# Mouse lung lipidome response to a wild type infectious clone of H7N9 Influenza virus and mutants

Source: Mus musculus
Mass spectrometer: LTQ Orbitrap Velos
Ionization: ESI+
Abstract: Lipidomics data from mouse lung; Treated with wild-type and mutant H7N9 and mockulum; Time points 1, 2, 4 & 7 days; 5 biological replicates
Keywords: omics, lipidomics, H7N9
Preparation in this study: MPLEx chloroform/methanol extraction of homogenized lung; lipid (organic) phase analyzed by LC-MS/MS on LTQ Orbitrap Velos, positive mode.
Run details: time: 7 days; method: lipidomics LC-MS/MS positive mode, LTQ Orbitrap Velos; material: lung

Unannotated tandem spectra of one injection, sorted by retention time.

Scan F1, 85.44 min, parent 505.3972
```
1) 505.3931  51
2) 497.0896  18
3) 488.4696  12
4) 487.4157  100
5) 469.5013  10
6) 448.2729  8
7) 447.2456  17
8) 445.3428  17
9) 431.3073  14
10) 428.4076  8
```

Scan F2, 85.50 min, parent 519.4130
```
1) 502.4215  33
2) 501.4264  100
3) 500.6032  17
4) 483.4279  13
5) 474.3766  14
6) 461.2976  30
7) 459.3229  36
8) 445.3320  25
9) 420.2627  14
10) 254.9893  12
```

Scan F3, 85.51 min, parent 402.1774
```
1) 384.3323  27
2) 383.3293  25
3) 366.3240  11
4) 365.3199  7
5) 283.2620  9
6) 240.8237  6
7) 226.0242  6
8) 201.0797  5
9) 175.1095  6
10) 100.1117  100
```

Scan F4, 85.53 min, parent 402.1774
```
1) 385.8755  5
2) 385.2169  100
3) 384.3536  53
4) 383.3251  24
5) 367.2957  8
6) 366.3329  7
7) 365.3760  9
8) 357.2675  6
9) 344.2386  8
10) 342.3044  8
```

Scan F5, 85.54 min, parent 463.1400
```
1) 452.9861  40
2) 360.0342  55
3) 351.0324  42
4) 342.0201  46
5) 319.2618  39
6) 149.0442  42
7) 144.0245  37
8) 109.1007  80
9) 101.1138  38
10) 100.1116  100
```

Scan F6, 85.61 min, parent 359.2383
```
1) 342.1598  42
2) 341.2393  100
3) 317.1472  19
4) 314.1238  15
5) 313.2959  18
6) 301.2202  16
7) 299.1636  23
8) 285.2243  26
9) 271.0841  45
10) 211.1378  18
```

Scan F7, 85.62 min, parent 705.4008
```
1) 579.3582  10
2) 469.3261  24
3) 453.2137  12
4) 259.0632  100
5) 255.1165  5
6) 195.0973  5
7) 185.0758  5
8) 184.0722  77
9) 181.0820  6
10) 123.0412  7
```

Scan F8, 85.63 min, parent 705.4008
```
1) 687.6653  20
2) 686.9289  7
3) 647.4984  5
4) 645.6307  10
5) 579.5095  8
6) 573.4932  4
7) 559.5320  4
8) 469.3567  100
9) 259.0054  58
10) 184.0567  8
```

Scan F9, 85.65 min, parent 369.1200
```
1) 369.1218  9
2) 327.0765  12
3) 299.0603  51
4) 281.0497  37
5) 225.0413  4
6) 209.0770  4
7) 167.0545  24
8) 149.0441  100
9) 147.0648  7
10) 106.0858  4
```

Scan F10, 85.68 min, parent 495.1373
```
1) 439.2012  23
2) 383.1388  11
3) 327.0768  2
4) 259.0635  100
```

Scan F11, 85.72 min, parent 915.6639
```
1) 898.9448  4
2) 897.9227  9
3) 897.0176  3
4) 857.8506  3
5) 855.9636  10
6) 841.6230  3
7) 785.3257  2
8) 754.6562  2
9) 483.4051  3
10) 469.3640  100
```

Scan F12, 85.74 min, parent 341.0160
```
1) 324.2914  23
2) 323.2312  100
3) 322.1779  26
4) 305.2924  25
5) 299.2242  46
6) 295.2891  23
7) 281.1664  63
8) 267.1346  19
9) 209.0395  32
10) 193.0939  18
```

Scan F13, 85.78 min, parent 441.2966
```
1) 424.3221  33
2) 423.3668  100
3) 381.2569  48
4) 367.1687  21
5) 353.2914  25
6) 315.1853  23
7) 311.1378  27
8) 309.2477  22
9) 283.2957  36
10) 269.1929  23
```

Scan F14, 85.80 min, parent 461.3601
```
1) 387.1669  7
2) 329.1543  5
3) 269.1344  8
4) 255.1186  14
5) 195.0977  4
6) 183.0617  4
7) 181.0820  5
8) 149.0224  100
9) 123.0414  4
10) 100.1118  8
```

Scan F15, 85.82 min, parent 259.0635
```
1) 242.1964  55
2) 241.2161  73
3) 223.1971  24
4) 217.0719  100
5) 215.1971  9
6) 201.1735  27
7) 199.2000  37
8) 198.1935  9
9) 161.2039  18
10) 156.9930  39
```

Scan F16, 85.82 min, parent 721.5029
```
1) 526.6087  2
2) 474.1396  2
3) 323.0110  2
4) 318.3469  2
5) 253.1390  2
6) 185.0759  13
7) 184.0721  100
8) 123.9937  2
9) 123.0408  3
10) 100.1119  4
```

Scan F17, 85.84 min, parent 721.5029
```
1) 704.6799  35
2) 703.3927  100
3) 685.6046  19
4) 663.0603  24
5) 661.5027  76
6) 633.5607  21
7) 623.5493  23
8) 597.5853  24
9) 589.4582  19
10) 183.9462  59
```

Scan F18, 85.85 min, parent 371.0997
```
1) 355.0685  15
2) 329.0060  5
3) 310.9955  8
4) 301.0576  4
5) 285.0084  30
6) 268.9486  9
7) 266.9980  4
8) 195.0351  100
9) 149.0442  8
10) 116.9676  24
```

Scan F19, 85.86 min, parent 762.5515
```
1) 551.3254  6
2) 495.2629  11
3) 439.1998  2
4) 185.0760  3
5) 184.0722  100
6) 124.9991  5
7) 100.1117  47
```

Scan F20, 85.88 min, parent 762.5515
```
1) 745.7203  3
2) 744.7905  6
3) 744.0823  5
4) 702.7122  3
5) 664.2371  3
6) 663.5071  100
7) 607.4644  7
8) 577.5533  4
9) 185.0036  3
10) 184.0191  30
```

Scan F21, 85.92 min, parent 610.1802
```
1) 415.0348  8
2) 400.9823  12
3) 355.0679  100
4) 299.0602  20
5) 285.0081  31
6) 283.2616  10
7) 281.0496  15
8) 239.0933  13
9) 221.0830  27
10) 149.0440  16
```

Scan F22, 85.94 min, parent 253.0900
```
1) 225.0591  6
2) 211.0296  25
3) 195.0344  5
4) 168.9830  100
5) 150.9725  5
6) 132.9622  16
7) 126.9365  11
8) 116.9674  5
9) 108.9260  47
10) 100.1115  5
```

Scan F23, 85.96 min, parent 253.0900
```
1) 235.1785  64
2) 225.1042  5
3) 217.1274  12
4) 211.0035  100
5) 207.1801  10
6) 195.0765  18
7) 193.0185  17
8) 179.0216  4
9) 168.9206  9
10) 59.0771  8
```

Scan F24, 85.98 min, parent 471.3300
```
1) 454.3397  57
2) 453.4010  100
3) 413.3917  26
4) 411.1934  39
5) 397.2127  23
6) 383.1850  38
7) 339.1365  19
8) 331.1759  22
9) 271.2169  43
10) 270.2401  26
```

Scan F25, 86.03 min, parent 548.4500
```
1) 531.3763  50
2) 530.4886  100
3) 503.4236  14
4) 491.1966  15
5) 490.3471  16
6) 489.3775  14
7) 488.5320  28
8) 475.4643  21
9) 449.4089  42
10) 418.2328  17
```

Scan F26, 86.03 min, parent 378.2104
```
1) 360.2565  100
2) 289.2513  55
3) 278.9734  74
4) 258.2506  55
5) 123.0795  89
6) 111.0802  73
7) 109.1002  81
8) 99.0436  58
9) 97.0647  93
10) 95.0849  74
```

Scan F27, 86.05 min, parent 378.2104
```
1) 361.2017  75
2) 360.2056  100
3) 359.3043  42
4) 343.2323  20
5) 320.1973  23
6) 319.1288  14
7) 318.0754  43
8) 115.0146  13
9) 113.0427  14
10) 97.0479  16
```

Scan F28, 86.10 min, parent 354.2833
```
1) 337.2367  31
2) 336.3890  7
3) 266.8881  2
4) 175.0382  70
5) 103.0688  100
```

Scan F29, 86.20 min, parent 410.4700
```
1) 393.3115  52
2) 392.3186  91
3) 375.3420  10
4) 374.2691  11
5) 369.2025  12
6) 352.1555  13
7) 350.2651  43
8) 323.3283  10
9) 311.2137  11
10) 216.9804  100
```

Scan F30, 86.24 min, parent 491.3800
```
1) 474.3128  16
2) 473.3697  100
3) 455.3160  14
4) 449.9314  14
5) 435.2048  25
6) 433.3748  25
7) 431.3034  36
8) 417.2150  16
9) 403.2182  23
10) 391.3682  11
```
